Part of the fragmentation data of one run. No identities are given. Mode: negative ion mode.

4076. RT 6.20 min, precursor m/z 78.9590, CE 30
HIGH, over 33%	78.9591
LOW, up to 8%	78.9190

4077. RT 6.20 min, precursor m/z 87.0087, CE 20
HIGH, over 33%	87.0088
MID, 8 to 33%	75.4822

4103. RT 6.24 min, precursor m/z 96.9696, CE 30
HIGH, over 33%	78.9591 96.9695
LOW, up to 8%	79.9576

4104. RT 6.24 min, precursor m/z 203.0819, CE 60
HIGH, over 33%	59.0139
MID, 8 to 33%	201.0718
LOW, up to 8%	159.0338 60.0173 61.0181

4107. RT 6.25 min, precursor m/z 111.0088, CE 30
HIGH, over 33%	111.0089 67.0190

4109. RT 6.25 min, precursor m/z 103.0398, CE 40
HIGH, over 33%	76.0067 50.0771 60.0890

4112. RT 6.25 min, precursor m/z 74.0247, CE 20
HIGH, over 33%	74.0248
LOW, up to 8%	66.8994 58.8706

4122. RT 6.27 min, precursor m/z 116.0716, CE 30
HIGH, over 33%	116.0718
LOW, up to 8%	91.9053

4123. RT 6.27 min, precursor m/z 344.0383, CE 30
HIGH, over 33%	202.0788 203.0869 201.0716
MID, 8 to 33%	201.0262 202.0280
LOW, up to 8%	193.0451 270.3189

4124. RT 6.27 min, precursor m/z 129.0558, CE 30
HIGH, over 33%	85.0296
LOW, up to 8%	129.0566 114.8699

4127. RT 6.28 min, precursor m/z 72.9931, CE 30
HIGH, over 33%	73.0295
MID, 8 to 33%	72.9931

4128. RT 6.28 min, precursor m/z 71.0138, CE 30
HIGH, over 33%	71.0139

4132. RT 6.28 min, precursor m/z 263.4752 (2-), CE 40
HIGH, over 33%	134.0472 278.8717
MID, 8 to 33%	78.9590 202.0788 203.0865 392.9035 260.8607
LOW, up to 8%	201.0715 198.9048 410.9123 107.0363 279.8729 315.9485 135.0502 466.0037

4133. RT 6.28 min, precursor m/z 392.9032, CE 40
HIGH, over 33%	278.8712
MID, 8 to 33%	392.9028 260.8607 78.9590
LOW, up to 8%	198.9051 202.0788 203.0867 296.8821 201.0711 374.8939

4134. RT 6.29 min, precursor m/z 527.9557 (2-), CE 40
HIGH, over 33%	527.9595 278.8719 78.9591 509.9478 260.8612
MID, 8 to 33%	158.9257 202.0788 203.0868 429.9932 134.0474 545.9686 374.8935 201.0709 315.9491 346.0559
LOW, up to 8%	392.9054 491.9373 294.9384 296.8822 426.0225 96.9695 328.0461

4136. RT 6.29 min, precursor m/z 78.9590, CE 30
HIGH, over 33%	78.9592
LOW, up to 8%	78.9189 79.0178

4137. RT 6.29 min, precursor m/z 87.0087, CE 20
HIGH, over 33%	87.0088
MID, 8 to 33%	87.0454

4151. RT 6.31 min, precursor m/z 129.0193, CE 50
HIGH, over 33%	85.0295
MID, 8 to 33%	129.0193

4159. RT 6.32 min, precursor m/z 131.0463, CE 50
HIGH, over 33%	87.0089
MID, 8 to 33%	87.0455

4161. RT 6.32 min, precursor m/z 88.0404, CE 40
HIGH, over 33%	88.0405
LOW, up to 8%	62.5314

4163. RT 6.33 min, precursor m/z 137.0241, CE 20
HIGH, over 33%	93.0342 137.0227

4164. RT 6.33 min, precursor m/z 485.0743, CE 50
HIGH, over 33%	202.0788 203.0873 201.0712
LOW, up to 8%	59.0140 89.9146 68.9552 464.3890 219.0840 69.9666

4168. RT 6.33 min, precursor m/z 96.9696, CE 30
HIGH, over 33%	78.9590 96.9696

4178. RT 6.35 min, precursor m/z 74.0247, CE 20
HIGH, over 33%	74.0248
LOW, up to 8%	51.8525

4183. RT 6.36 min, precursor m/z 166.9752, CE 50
HIGH, over 33%	148.9738 78.9592 138.9526 120.9422 68.9960
MID, 8 to 33%	117.9686

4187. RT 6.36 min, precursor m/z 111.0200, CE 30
HIGH, over 33%	67.0190

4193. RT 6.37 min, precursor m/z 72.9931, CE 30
HIGH, over 33%	73.0296
MID, 8 to 33%	72.9933

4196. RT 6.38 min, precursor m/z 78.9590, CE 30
HIGH, over 33%	78.9590
LOW, up to 8%	78.9190 79.0177 79.0299

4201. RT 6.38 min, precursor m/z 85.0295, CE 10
HIGH, over 33%	85.0295
LOW, up to 8%	75.1040

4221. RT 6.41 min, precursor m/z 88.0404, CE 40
HIGH, over 33%	88.0404

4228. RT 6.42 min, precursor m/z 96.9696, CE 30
HIGH, over 33%	78.9591 96.9699

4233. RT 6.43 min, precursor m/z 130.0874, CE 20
HIGH, over 33%	130.0874
LOW, up to 8%	130.0410 130.0281 130.0520

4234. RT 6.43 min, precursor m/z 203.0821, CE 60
HIGH, over 33%	59.0139 201.0714
LOW, up to 8%	61.0182 61.9884 161.0136 159.0334 54.9425

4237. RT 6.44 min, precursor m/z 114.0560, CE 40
HIGH, over 33%	114.0562
LOW, up to 8%	114.0194

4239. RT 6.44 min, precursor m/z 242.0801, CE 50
HIGH, over 33%	202.0788 203.0871 201.0715
MID, 8 to 33%	59.0141
LOW, up to 8%	78.9593 159.1452

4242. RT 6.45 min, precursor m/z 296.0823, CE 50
HIGH, over 33%	202.0788 203.0869 201.0716
LOW, up to 8%	134.0483 111.0089 202.9755

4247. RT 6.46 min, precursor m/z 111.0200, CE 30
HIGH, over 33%	67.0190 111.0200

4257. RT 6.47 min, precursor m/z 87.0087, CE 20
HIGH, over 33%	87.0090
MID, 8 to 33%	84.9585

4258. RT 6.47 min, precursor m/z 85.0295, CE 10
HIGH, over 33%	85.0296
MID, 8 to 33%	80.9308

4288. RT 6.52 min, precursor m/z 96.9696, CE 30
HIGH, over 33%	78.9591 96.9697

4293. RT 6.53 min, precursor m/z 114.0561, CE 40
HIGH, over 33%	114.0562
LOW, up to 8%	71.0137 104.9469

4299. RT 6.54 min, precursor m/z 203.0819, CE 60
HIGH, over 33%	59.0138
MID, 8 to 33%	201.0708
LOW, up to 8%	61.0180 60.0175

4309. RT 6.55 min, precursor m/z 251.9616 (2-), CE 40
HIGH, over 33%	111.0200 278.8717
MID, 8 to 33%	78.9591 202.0788 203.0871 260.8607 392.9035 198.9055
LOW, up to 8%	410.9140 201.0717 279.8718 296.8821 112.0236 223.9005 363.9480 393.9070 240.9164

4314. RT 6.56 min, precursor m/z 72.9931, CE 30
HIGH, over 33%	72.9931
LOW, up to 8%	51.5005

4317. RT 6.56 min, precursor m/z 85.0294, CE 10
HIGH, over 33%	85.0295
LOW, up to 8%	57.9936

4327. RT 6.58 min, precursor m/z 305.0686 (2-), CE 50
HIGH, over 33%	143.0462 128.0354 202.0788 74.0248 203.0867
MID, 8 to 33%	99.0565 272.0897 58.0298 86.0247 210.0879 179.0466 201.0713 129.0389 144.0501 254.0791 146.0468 87.0566 273.0921 100.0040 97.0408
LOW, up to 8%	160.0079 135.0567

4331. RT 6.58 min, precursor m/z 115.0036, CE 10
HIGH, over 33%	71.0140 115.0040

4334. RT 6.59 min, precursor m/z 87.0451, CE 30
HIGH, over 33%	87.0090
MID, 8 to 33%	87.0455

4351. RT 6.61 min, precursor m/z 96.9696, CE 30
HIGH, over 33%	78.9591 96.9699

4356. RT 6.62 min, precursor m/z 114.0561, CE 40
HIGH, over 33%	114.0562
LOW, up to 8%	99.0982

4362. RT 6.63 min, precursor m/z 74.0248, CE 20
HIGH, over 33%	74.0248

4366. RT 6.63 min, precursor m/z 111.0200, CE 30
HIGH, over 33%	67.0190

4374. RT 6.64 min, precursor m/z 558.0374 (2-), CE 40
HIGH, over 33%	202.0788 158.9256 203.0873 78.9591 402.9962 201.0714
MID, 8 to 33%	294.0573 633.1122 482.9615 384.9855 615.1049 111.0204 276.0473 278.8715 634.1125 272.9576 143.0462
LOW, up to 8%	96.9697 168.0157 695.0651 328.0473 238.8943

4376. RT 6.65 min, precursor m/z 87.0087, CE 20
HIGH, over 33%	87.0088
LOW, up to 8%	54.1981

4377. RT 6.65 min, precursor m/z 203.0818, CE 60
HIGH, over 33%	59.0139
MID, 8 to 33%	201.0715
LOW, up to 8%	159.0347 60.0172

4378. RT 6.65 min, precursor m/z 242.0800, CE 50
HIGH, over 33%	202.0788 203.0868 201.0708
LOW, up to 8%	239.7943 143.0030

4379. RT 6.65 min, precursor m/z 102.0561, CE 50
HIGH, over 33%	102.0565 67.6797 53.7853
MID, 8 to 33%	80.3784 50.2071

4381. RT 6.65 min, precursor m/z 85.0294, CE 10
HIGH, over 33%	85.0296
LOW, up to 8%	73.1042

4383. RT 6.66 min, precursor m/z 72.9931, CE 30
HIGH, over 33%	72.9933
MID, 8 to 33%	59.0811

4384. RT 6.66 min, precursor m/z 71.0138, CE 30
HIGH, over 33%	71.0138
MID, 8 to 33%	70.4727

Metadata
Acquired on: Thermo Orbitrap Exploris 120
Sample: run type: pooled QC; chromatography: HILIC; Atlantis Premier BEH Z-HILIC Column (2.1 × 100 mm, 1.7 μm); material: Tumor cells
Study: Metabolic Flux Analysis of Glycolysis and the Pentose Phosphate Pathway Using U-¹³C-Glucose Stable Isotope Tracing in Wild-type and sgTIGAR HT-29 Cl.16E Cells
